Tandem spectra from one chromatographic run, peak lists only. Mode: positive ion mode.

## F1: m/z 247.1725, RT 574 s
strong (>30%): 124.0865
medium (5-30%): 80.9481 121.0271 148.0832
weak (<5%): 83.0585 150.0657 151.0896 166.1136 204.1585

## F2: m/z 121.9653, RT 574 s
strong (>30%): 107.0593 121.9665

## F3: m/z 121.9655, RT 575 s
strong (>30%): 121.9674
medium (5-30%): 93.0705

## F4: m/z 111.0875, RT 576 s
strong (>30%): 107.0153 109.0752

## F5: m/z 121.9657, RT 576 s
strong (>30%): 121.9665
medium (5-30%): 83.0547

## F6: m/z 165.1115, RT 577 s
strong (>30%): 124.0872 165.1127
medium (5-30%): 83.0616 125.0829 148.0873

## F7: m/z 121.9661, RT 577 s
strong (>30%): 121.9636
medium (5-30%): 83.0582

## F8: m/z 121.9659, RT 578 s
strong (>30%): 95.0561 121.9655
medium (5-30%): 77.0347 79.0548

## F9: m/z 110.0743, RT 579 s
strong (>30%): 110.0713
medium (5-30%): 82.0687 83.0628 88.0067 95.0609 97.0093

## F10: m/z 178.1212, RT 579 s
strong (>30%): 119.0486 178.1241
medium (5-30%): 91.0518 121.0616 137.0725 169.0944
weak (<5%): 136.0878 149.0822 150.0983 162.0937

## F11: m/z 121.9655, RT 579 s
strong (>30%): 121.9650
medium (5-30%): 105.0682

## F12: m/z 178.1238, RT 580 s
strong (>30%): 178.1227
medium (5-30%): 91.0524 119.0490 149.0824
weak (<5%): 119.0192 123.0694 137.1093 138.0665 151.0316 160.9713

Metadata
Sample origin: Homo sapiens
Acquired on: maXis
Study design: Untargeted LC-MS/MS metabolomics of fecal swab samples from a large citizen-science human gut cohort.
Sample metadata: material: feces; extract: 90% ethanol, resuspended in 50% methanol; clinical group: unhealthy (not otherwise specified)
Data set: AmericanGut3K dataset
Tags: Fecal
MassIVE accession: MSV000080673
